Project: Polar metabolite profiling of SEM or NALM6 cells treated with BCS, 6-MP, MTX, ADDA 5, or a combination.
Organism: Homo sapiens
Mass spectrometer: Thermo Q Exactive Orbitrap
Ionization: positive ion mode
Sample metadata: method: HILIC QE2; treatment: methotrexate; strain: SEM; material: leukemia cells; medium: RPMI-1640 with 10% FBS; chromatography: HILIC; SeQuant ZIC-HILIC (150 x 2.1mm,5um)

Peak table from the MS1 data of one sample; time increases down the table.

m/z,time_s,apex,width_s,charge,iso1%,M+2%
124.051,363,7.3e5,26,-,-,-
170.092,363,5.3e5,10,-,-,-
131.082,363,4.9e5,33,-,-,-
150.066,363,3.2e5,35,-,-,-
130.061,363,2.3e5,69,-,-,-
180.077,363,2.1e5,20,-,-,-
203.093,363,2.1e5,29,-,-,-
181.072,363,2.1e5,17,-,-,-
238.130,363,2.1e5,45,-,-,-
171.088,363,2.0e5,15,-,-,-
251.102,363,1.6e5,20,-,-,-
200.093,363,1.6e5,28,-,-,-
157.097,363,1.5e5,16,-,-,-
209.092,363,1.5e5,29,-,-,-
167.101,363,1.5e5,22,-,-,-
272.124,364,1.9e5,25,-,-,-
173.056,366,4.9e5,28,-,-,-
225.087,367,8.0e5,29,-,-,-
253.082,367,6.5e5,16,-,-,-
283.038,367,6.5e5,31,-,-,-
232.101,367,4.1e5,45,-,-,-
816.931,367,3.0e5,32,-,-,-
190.097,367,2.0e5,25,-,-,-
231.135,369,4.7e5,23,-,-,-
189.114,369,3.7e5,35,-,-,-
229.119,369,3.1e5,10,-,-,-
249.146,369,2.4e5,20,-,-,-
203.112,369,1.7e5,19,-,-,-
245.151,369,1.7e5,10,-,-,-
195.088,370,3.1e5,19,-,-,-
168.096,370,2.5e5,32,-,-,-
223.119,370,2.3e5,41,-,-,-
211.119,370,2.0e5,17,-,-,-
125.092,372,2.6e5,25,-,-,-
226.017,372,1.7e5,18,-,-,-
205.097,373,8.4e5,16,-,-,-
160.060,373,5.0e5,34,-,-,-
190.071,373,2.9e5,48,-,-,-
299.123,376,2.7e5,26,-,-,-
126.087,376,2.1e5,28,-,-,-
88.095,376,1.7e5,10,-,-,-
128.071,376,1.6e5,46,-,-,-
124.083,378,1.4e6,24,-,-,-
183.077,378,9.4e5,29,-,-,-
198.076,378,2.3e5,19,-,-,-
304.066,378,1.7e5,15,-,-,-
199.108,379,1.7e6,15,-,-,-
418.961,379,1.4e6,12,1,19,-
516.038,379,2.3e5,13,-,-,-
146.060,379,2.1e5,13,-,-,-
298.103,379,1.8e5,26,-,-,-
213.087,381,1.7e6,26,1,16,-
166.109,381,1.5e6,48,-,-,-
74.060,381,1.5e6,9,-,-,-
262.092,381,1.5e6,47,1,13,-
445.108,381,1.3e6,37,1,21,-
87.055,381,1.3e6,9,-,-,-
216.087,381,1.3e6,22,-,-,-
90.055,381,1.2e6,13,-,-,-
196.119,381,1.2e6,51,-,-,-
115.050,381,1.1e6,7,-,-,-
115.087,381,1.1e6,7,-,-,-
155.093,381,1.1e6,22,-,-,-
100.087,381,1.0e6,6,-,-,-
114.066,381,1.0e6,10,-,-,-
319.065,381,9.9e5,24,1,15,-
117.066,381,9.4e5,6,-,-,-
130.098,381,9.2e5,7,-,-,-
158.092,381,8.6e5,6,-,-,-
99.092,381,8.1e5,13,-,-,-
169.108,381,7.7e5,9,-,-,-
167.129,381,7.5e5,15,-,-,-
172.108,381,7.2e5,18,-,-,-
216.134,381,6.9e5,13,-,-,-
361.123,381,6.3e5,47,-,-,-
144.077,381,6.2e5,6,-,-,-
183.124,381,6.0e5,9,-,-,-
331.113,381,6.0e5,28,-,-,-
75.055,381,6.0e5,9,-,-,-
217.082,381,5.9e5,29,-,-,-
194.140,381,5.3e5,9,-,-,-
84.056,381,5.3e5,10,-,-,-
114.103,381,5.2e5,6,-,-,-
460.042,381,5.0e5,10,-,-,-
96.056,381,4.9e5,12,-,-,-
113.023,381,4.7e5,12,-,-,-
116.082,381,4.5e5,7,-,-,-
89.071,381,4.2e5,7,-,-,-
144.113,381,4.1e5,6,-,-,-
102.066,381,4.1e5,6,-,-,-
493.120,381,4.1e5,35,-,-,-
111.079,381,4.0e5,44,-,-,-
141.077,381,4.0e5,9,-,-,-
760.583,381,3.6e5,10,-,-,-
155.129,381,3.2e5,53,-,-,-
100.051,381,3.0e5,9,-,-,-
144.982,381,3.0e5,26,-,-,-
145.097,381,2.9e5,7,-,-,-
169.145,381,2.9e5,7,-,-,-
156.113,381,2.9e5,32,-,-,-
152.118,381,2.9e5,34,-,-,-
137.045,381,2.9e5,12,-,-,-
304.113,381,2.7e5,47,-,-,-
233.151,381,2.7e5,19,-,-,-
113.107,381,2.7e5,27,-,-,-
222.135,381,2.6e5,31,-,-,-
124.102,381,2.5e5,9,-,-,-
117.102,381,2.2e5,7,-,-,-
154.117,381,2.2e5,54,-,-,-
255.097,381,2.2e5,13,-,-,-
182.104,381,2.0e5,45,-,-,-
114.055,381,2.0e5,70,-,-,-
156.029,381,1.8e5,28,-,-,-
135.081,381,1.6e5,52,-,-,-
116.071,381,1.6e5,6,-,-,-
198.104,381,1.5e5,10,-,-,-
385.069,382,2.9e5,26,-,-,-
88.022,382,2.0e5,222,-,-,-
135.080,382,1.9e5,38,-,-,-
111.075,382,1.5e5,43,-,-,-
410.073,383,2.0e5,26,-,-,-
256.056,385,4.3e5,31,-,-,-
428.083,385,1.6e5,16,-,-,-
132.102,386,1.4e6,9,-,-,-
109.063,386,1.4e6,7,-,-,-
192.050,386,1.0e6,22,-,-,-
103.058,386,7.5e5,13,-,-,-
158.068,386,6.4e5,7,-,-,-
104.053,386,6.2e5,12,-,-,-
155.069,386,5.8e5,9,-,-,-
72.044,386,4.1e5,13,-,-,-
143.082,388,7.6e5,45,-,-,-
273.108,388,3.6e5,24,-,-,-
438.124,388,2.5e5,22,-,-,-
130.159,388,2.4e5,18,-,-,-
437.080,388,2.1e5,34,-,-,-
264.108,388,1.9e5,66,-,-,-
314.134,388,1.8e5,48,-,-,-
133.080,388,1.7e5,28,-,-,-
246.097,388,1.5e5,21,-,-,-
217.046,389,5.9e5,12,-,-,-
112.039,389,3.5e5,16,-,-,-
233.077,389,2.8e5,32,-,-,-
76.039,391,1.5e6,12,-,-,-
115.087,391,1.3e6,10,-,-,-
100.087,391,1.1e6,10,-,-,-
156.077,391,8.1e5,12,-,-,-
86.084,391,5.8e5,16,-,-,-
561.074,391,3.0e5,13,-,-,-
229.119,391,2.2e5,24,-,-,-
460.203,391,2.2e5,24,-,-,-
836.913,391,2.1e5,37,-,-,-
124.097,391,1.9e5,47,-,-,-
232.119,391,1.8e5,24,-,-,-
171.088,391,1.8e5,44,-,-,-
305.134,391,1.5e5,31,-,-,-
115.050,392,1.5e6,10,-,-,-
87.055,392,1.3e6,10,-,-,-
123.055,392,1.2e6,15,-,-,-
117.066,392,9.3e5,10,-,-,-
158.092,392,8.9e5,10,-,-,-
130.098,392,8.0e5,15,-,-,-
317.097,392,5.7e5,22,-,-,-
99.068,392,4.7e5,15,-,-,-
96.068,392,4.7e5,42,-,-,-
124.051,392,4.4e5,15,-,-,-
98.075,392,3.4e5,19,-,-,-
178.050,392,2.6e5,31,-,-,-
100.039,392,2.5e5,31,-,-,-
86.073,392,2.3e5,15,-,-,-
171.124,392,2.0e5,47,-,-,-
70.065,392,1.6e5,37,-,-,-
82.065,392,1.6e5,10,-,-,-
124.077,392,1.5e5,24,-,-,-
111.055,394,1.1e6,13,-,-,-
340.113,394,7.9e5,19,-,-,-
89.071,394,3.9e5,13,-,-,-
195.135,394,2.4e5,56,-,-,-
124.096,394,2.3e5,57,-,-,-
160.108,394,1.6e5,7,-,-,-
167.045,394,1.5e5,38,-,-,-
103.087,395,1.7e6,16,-,-,-
189.087,395,5.1e5,21,-,-,-
212.055,395,3.0e5,27,-,-,-
152.057,404,3.1e5,15,-,-,-
177.087,404,1.6e5,12,-,-,-
124.083,406,8.3e5,19,-,-,-
146.045,406,4.3e5,18,-,-,-
380.090,407,1.1e6,24,1,22,-
115.050,407,1.0e6,10,-,-,-
129.102,407,4.4e5,21,-,-,-
203.139,407,3.6e5,24,-,-,-
178.123,407,3.5e5,10,-,-,-
270.108,407,2.3e5,12,-,-,-
384.086,407,2.3e5,39,-,-,-
218.066,407,1.9e5,49,-,-,-
287.123,407,1.7e5,37,-,-,-
591.085,407,1.5e5,21,-,-,-
278.087,418,1.4e6,19,1,13,-
137.071,418,1.3e6,19,-,-,-
